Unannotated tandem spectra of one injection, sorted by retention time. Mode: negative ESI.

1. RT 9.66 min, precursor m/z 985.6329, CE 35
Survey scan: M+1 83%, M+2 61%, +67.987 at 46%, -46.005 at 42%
strong (>30%): 102.9561 166.1114 190.0557 190.8830 191.9891 222.0200 800.6677 836.5107 940.4227

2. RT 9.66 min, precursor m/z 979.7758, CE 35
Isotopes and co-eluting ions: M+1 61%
strong (>30%): 164.9260 933.6645
medium (5-30%): 97.8589 105.0706 117.1169 124.8863 135.9569 162.9729 166.0103 216.2688 328.4086 593.8406 608.2927 945.6510

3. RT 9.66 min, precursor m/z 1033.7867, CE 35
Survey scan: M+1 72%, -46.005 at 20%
strong (>30%): 102.1109 103.9059 116.0068 141.9149 362.2934 373.3782 558.9646 628.3870 674.8060 809.9079 813.6389 814.2433 936.5840

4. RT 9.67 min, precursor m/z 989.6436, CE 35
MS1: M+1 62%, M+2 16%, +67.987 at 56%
strong (>30%): 146.9602 174.9549
medium (5-30%): 118.9653 281.2468 943.7809
weak (<5%): 105.0871 107.1375 108.9499 152.1555 152.1634 249.9994 321.2047 385.6808 537.0408 565.0264

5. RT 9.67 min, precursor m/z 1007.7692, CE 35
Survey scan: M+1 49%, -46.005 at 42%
strong (>30%): 102.9327 142.8291 146.9221 171.9337 172.9678 192.9278 283.2755 284.3043 308.8718 327.2678 409.3752 411.1957 525.7499 709.7350 776.4118 912.8237 943.7789 948.5656

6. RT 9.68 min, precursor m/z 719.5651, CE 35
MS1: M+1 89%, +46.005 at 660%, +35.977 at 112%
strong (>30%): 112.9856 628.5249 674.5677
medium (5-30%): 99.1255 111.9866 122.9673 138.1145 438.3076 457.0770 548.2769 652.7383 674.3636

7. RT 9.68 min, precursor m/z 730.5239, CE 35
strong (>30%): 462.2877 552.3384 594.3854 684.4352
medium (5-30%): 375.2402 447.2805 480.2981 554.3165 558.4118
weak (<5%): 105.1297 124.9042 194.9730 219.7482 261.1319 298.9220 481.4407 489.3267 513.5988 543.3851 620.2560

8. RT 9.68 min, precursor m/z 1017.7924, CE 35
strong (>30%): 105.1268 141.0292 222.2514 254.8580 255.2314 281.2470 391.3556 525.8180 870.4445
medium (5-30%): 101.9108 167.8600

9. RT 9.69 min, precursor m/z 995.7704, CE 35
strong (>30%): 112.9848 799.6661
medium (5-30%): 168.0421 180.9720 281.2453 283.2623 329.2404 350.3103 353.3174 376.1738 499.9345 512.4152 859.6873 936.6162
weak (<5%): 113.9980 159.8036

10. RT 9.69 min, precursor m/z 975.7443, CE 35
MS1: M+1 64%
strong (>30%): 120.9114 130.9827 155.0176 281.2471 348.8571 450.1507 604.8129 641.0414 660.5389 688.5081 797.5613 901.3437
medium (5-30%): 105.1190 108.0293 110.9478 113.9045 120.0117 132.0350

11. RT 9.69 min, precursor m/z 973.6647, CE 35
strong (>30%): 777.5493 795.5604
medium (5-30%): 104.9123 109.0274 127.9372 130.9827 158.9777 281.2469 764.5746 909.6450

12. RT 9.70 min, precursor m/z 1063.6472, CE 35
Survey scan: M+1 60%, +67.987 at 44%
strong (>30%): 112.9849 837.5103
medium (5-30%): 105.9891 180.9720 233.7532 248.2338 248.9585 250.9431 338.1025 703.2094 995.6155

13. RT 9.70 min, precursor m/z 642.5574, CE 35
strong (>30%): 463.2718 464.2740 506.3206 596.3708
medium (5-30%): 79.8882 84.0190 86.9158 90.9337 189.2165 297.9888 370.0942 379.8556 505.3197 551.3090 609.0059

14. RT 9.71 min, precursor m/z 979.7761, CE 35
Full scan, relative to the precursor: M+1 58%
strong (>30%): 933.6668
medium (5-30%): 99.9898 105.0503 173.0007 349.9818 458.4895 655.0846 795.0112

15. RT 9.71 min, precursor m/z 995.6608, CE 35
strong (>30%): 112.9849 799.6650
medium (5-30%): 103.0890 157.9149 179.0846 197.1203 198.9869 319.0444 717.1746 846.2365 938.4716 941.5630

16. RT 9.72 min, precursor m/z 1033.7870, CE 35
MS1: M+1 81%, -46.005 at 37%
strong (>30%): 111.9353 118.8856 122.0060 127.0428 138.9908 141.8156 161.1725 194.0685 419.9193 507.1662 515.8426 601.6961 620.7585 1028.2699

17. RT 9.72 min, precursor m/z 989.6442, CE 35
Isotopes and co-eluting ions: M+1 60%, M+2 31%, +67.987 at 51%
strong (>30%): 146.9601 174.9550 943.7822
medium (5-30%): 104.8594 118.9655 128.1126 228.0815 268.7456 382.0038 598.9368 603.3098 622.4321 919.2869

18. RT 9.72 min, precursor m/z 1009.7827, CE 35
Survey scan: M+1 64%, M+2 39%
strong (>30%): 101.0125 104.8750 119.0466 120.1227 144.9202 150.8342 167.8118 255.9916 341.3408 569.6428 647.3599 669.8431 848.0887

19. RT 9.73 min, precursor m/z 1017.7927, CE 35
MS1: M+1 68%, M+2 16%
strong (>30%): 193.8593 281.2469 291.1082 473.9446 837.7519
medium (5-30%): 105.0605 110.1273 115.1459 119.8774 145.0100

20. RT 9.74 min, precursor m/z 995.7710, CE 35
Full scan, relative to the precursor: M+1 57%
strong (>30%): 112.9848 281.2465 283.2617 799.6671
medium (5-30%): 156.9265 180.9719 192.8623 194.1254 230.1424 264.1600 423.1026

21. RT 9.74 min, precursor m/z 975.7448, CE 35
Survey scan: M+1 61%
strong (>30%): 108.1393 122.0129 152.1322 152.1676 265.2910 281.2456 410.4324 415.7378 494.0637 610.8491 703.4205 797.5635 829.3119 843.2969 945.6033

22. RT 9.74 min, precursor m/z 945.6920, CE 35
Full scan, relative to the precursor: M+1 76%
strong (>30%): 105.9898 109.9458 155.0904 195.0229 211.8489 720.5143 777.5368

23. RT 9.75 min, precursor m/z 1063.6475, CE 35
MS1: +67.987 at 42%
strong (>30%): 112.9851 118.9871 120.1589 144.1234 159.9750 186.0328 187.8675 207.2020 220.1690 319.2610 333.7849 334.2051 499.5054 600.3345 837.5163

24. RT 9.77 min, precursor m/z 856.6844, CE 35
strong (>30%): 810.6769
medium (5-30%): 103.0965 133.0287 166.0749 447.3062 522.3057 581.2844 596.1186 744.8848 826.0670

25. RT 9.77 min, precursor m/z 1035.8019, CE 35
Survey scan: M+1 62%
strong (>30%): 105.0628 122.8991 133.0043 185.1974 214.9170 223.2610 239.8983 252.0124 281.3460 368.7231 973.5831

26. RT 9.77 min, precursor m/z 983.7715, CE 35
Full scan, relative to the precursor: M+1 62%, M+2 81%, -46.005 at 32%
strong (>30%): 137.9438 160.1893 180.9518 448.8618 467.4408 506.5176 586.5146

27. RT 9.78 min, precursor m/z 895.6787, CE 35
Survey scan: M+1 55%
strong (>30%): 849.5738
medium (5-30%): 95.0546 95.8852 96.8780 136.8896 145.0222 161.0549 215.2653 462.5423 483.2189 591.4589

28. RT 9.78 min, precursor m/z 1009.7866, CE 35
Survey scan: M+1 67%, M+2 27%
strong (>30%): 151.0733 152.1054 155.8513 281.2454 300.7279 348.8664 449.3563 565.4692 569.5842 768.1939 903.0767
medium (5-30%): 105.9148

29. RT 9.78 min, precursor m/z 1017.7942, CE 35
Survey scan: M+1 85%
strong (>30%): 116.9251 151.9816 183.1140 220.1942 228.2565 255.2331 281.2462 561.0229 736.1919

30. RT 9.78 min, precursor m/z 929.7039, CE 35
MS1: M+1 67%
strong (>30%): 776.5488 794.5566 866.5965
medium (5-30%): 148.1115 172.0831 229.7602 243.1697 249.9897 460.0870 687.4866

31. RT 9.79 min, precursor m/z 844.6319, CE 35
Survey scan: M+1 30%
strong (>30%): 89.9216 99.1096 203.1912 383.1961 424.6687 687.0157

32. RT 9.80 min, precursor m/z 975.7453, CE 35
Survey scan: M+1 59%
strong (>30%): 102.9647 110.1204 136.0011 142.8264 160.0059 165.9253 192.9903 281.2471 461.1024 497.4184 779.5455

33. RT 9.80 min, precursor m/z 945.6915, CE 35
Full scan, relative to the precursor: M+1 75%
strong (>30%): 155.0513 159.8264 175.8226 201.8288 219.2141 261.9216 414.3370 492.2550 699.4773

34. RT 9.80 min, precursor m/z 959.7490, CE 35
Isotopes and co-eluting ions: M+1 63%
strong (>30%): 107.9662 127.1596 181.0810 403.1722 555.7850

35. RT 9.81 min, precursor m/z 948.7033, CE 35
strong (>30%): 95.0367 104.9269 106.9530 133.9996 323.2995 455.4470 599.3420 866.2812

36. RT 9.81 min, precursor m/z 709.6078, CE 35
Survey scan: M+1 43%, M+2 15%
strong (>30%): 102.9922 119.8709 159.1524 246.2234 382.2355 518.3612 652.4304

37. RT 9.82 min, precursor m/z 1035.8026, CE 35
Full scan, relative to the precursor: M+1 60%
strong (>30%): 105.0779 130.9925 151.0554 158.1763 184.2017 230.8784 263.1614 281.2472 332.2928 555.8318 628.2095

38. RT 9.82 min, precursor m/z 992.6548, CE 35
strong (>30%): 112.9849 126.9283 152.1565 191.2299 256.3133 281.2470 663.3961
medium (5-30%): 110.1371 112.9388

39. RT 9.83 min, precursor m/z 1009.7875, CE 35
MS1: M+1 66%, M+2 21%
strong (>30%): 109.1017 110.9422 112.9853 116.1516 124.9735 140.8409 283.7775 330.0631 382.0795 555.0610 587.9335 671.6140 853.3768

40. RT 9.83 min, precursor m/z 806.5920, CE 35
strong (>30%): 628.5197 760.6158
medium (5-30%): 100.9326 115.9196 158.9741 627.5172
weak (<5%): 610.5067 742.6067

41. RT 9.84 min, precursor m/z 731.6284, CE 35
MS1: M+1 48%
strong (>30%): 463.2901 553.3406 595.3875 646.6151 685.4382
medium (5-30%): 84.0091 227.0674 305.8271 308.9682 390.3738 462.2873 552.3380 594.3822 678.6374

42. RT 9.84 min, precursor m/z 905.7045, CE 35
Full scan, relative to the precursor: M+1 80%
strong (>30%): 101.8668 105.0565 105.0604 110.0560 111.9586 128.8618 163.0194 163.1698 187.9610 247.9497 349.1790 514.4614 632.9319 694.2883 717.8119 727.5869 769.6349 802.2363

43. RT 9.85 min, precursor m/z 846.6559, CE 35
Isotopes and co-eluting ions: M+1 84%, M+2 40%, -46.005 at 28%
strong (>30%): 846.6560
medium (5-30%): 106.8849 109.8900 239.1748 374.7138 683.9131

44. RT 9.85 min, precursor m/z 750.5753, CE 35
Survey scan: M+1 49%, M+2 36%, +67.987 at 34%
strong (>30%): 102.9560 559.3026 589.2910 603.1791
medium (5-30%): 114.8907 118.9852 321.0548 357.6642 607.5134

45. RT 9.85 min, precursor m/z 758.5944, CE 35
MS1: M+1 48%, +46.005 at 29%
strong (>30%): 110.9750
medium (5-30%): 124.0519 147.8766 211.1881 216.0354 246.8307 253.8505 580.3584 712.4565
weak (<5%): 88.9419 124.0810

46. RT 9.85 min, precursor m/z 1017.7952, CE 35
strong (>30%): 115.9774 120.0491 122.0867 281.2478 312.2923 342.2825 458.5378 701.7182

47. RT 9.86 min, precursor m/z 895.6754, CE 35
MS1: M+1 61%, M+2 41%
strong (>30%): 660.7878 675.9503 757.0268 796.2384 849.5771 863.3181
medium (5-30%): 98.8892 102.0009 102.9231 108.9073 131.8307 164.9270 172.0491 177.8780 433.5042

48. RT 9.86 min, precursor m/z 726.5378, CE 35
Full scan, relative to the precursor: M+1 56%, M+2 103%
strong (>30%): 112.9858 283.7187 292.1118 462.2866
medium (5-30%): 91.8826 397.2701 626.3105

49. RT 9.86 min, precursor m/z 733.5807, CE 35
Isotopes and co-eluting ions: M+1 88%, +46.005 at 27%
strong (>30%): 112.9848 628.5223 688.5761
medium (5-30%): 102.9560 112.9893 119.1143 183.0227 199.8791 203.0084 267.8375 288.7982 320.8899 324.9082 425.0008

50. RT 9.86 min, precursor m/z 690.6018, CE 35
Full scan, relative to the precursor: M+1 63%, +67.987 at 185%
strong (>30%): 554.3369 614.5856 644.3835
medium (5-30%): 86.9116 88.0089 170.1803 178.9375 319.1456 337.9806 348.8532 379.2355

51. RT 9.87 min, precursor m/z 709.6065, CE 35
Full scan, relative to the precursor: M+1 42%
strong (>30%): 92.0052 112.9855 145.8259 173.9201 181.0083 251.9408 324.1189 422.7848 642.3568

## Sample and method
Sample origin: Homo sapiens
Instrument: Obitrap ID-X Tribrid
Decomposition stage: Fresh
Time: 2-10 days (fresh, pre-placement)
Method: HILIC, negative ESI, metabolomics
Clinical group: deceased body donor
Material: tibial bone
Data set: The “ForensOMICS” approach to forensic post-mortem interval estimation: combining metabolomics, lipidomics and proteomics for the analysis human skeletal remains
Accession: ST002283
